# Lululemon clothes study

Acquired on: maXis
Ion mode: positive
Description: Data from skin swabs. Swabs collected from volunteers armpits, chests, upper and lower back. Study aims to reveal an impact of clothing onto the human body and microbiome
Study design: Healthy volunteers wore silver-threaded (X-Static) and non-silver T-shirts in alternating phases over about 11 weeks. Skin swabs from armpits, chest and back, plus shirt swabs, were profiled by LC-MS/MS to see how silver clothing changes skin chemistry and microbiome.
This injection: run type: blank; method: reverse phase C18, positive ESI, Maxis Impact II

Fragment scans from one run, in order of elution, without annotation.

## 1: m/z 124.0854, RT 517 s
123.0908[16]
123.9591[12]
124.0355[17]
124.0612[12]
124.0871[100]

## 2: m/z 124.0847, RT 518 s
123.0893[19]
123.9525[16]
124.0390[19]
124.0865[100]

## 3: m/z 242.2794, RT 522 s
173.1336[100]
184.8932[75]
228.8741[37]

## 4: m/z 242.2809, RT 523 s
145.9564[5]
242.2826[100]

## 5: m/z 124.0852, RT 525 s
123.0893[7]
123.7420[17]
124.0257[11]
124.0871[100]

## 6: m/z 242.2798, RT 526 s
82.9425[86]
147.9383[21]
201.1219[100]

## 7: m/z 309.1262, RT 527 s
162.9086[93]
253.1806[46]
269.0076[61]
293.1481[100]

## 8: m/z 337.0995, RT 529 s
162.9992[100]
230.9643[16]
239.2452[51]
254.2338[68]
300.7978[41]
302.8148[57]
308.8572[70]
311.8745[89]
318.3046[70]
322.2714[70]

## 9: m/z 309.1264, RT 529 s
181.0817[7]
183.0676[9]
221.1142[10]
242.9124[12]
249.8864[9]
280.8849[8]
287.8296[8]
309.1309[100]

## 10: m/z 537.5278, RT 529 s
234.1653[12]
240.8867[10]
242.2765[9]
247.9353[10]
250.1730[10]
255.0759[16]
281.2899[17]
282.2823[100]
283.1926[10]
283.2816[28]
284.2883[12]
299.3049[25]
300.3075[14]
310.3118[12]
311.3050[11]
372.9839[10]
421.2267[12]
448.7906[14]
479.3142[10]
515.4388[12]
535.4014[10]
537.5291[33]

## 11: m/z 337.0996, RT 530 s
192.8545[15]
337.1039[100]

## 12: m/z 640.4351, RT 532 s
115.1097[16]
117.0928[10]
173.1257[10]
175.1064[10]
175.1335[11]
231.1922[10]
233.1711[12]
243.1789[13]
249.2063[10]
252.1861[11]
272.1913[11]
291.2141[9]
301.2152[9]
302.2114[14]
370.3034[9]
371.2368[10]
589.1123[16]
628.4808[14]
629.4547[9]
636.9464[12]
638.4775[23]
640.4436[100]
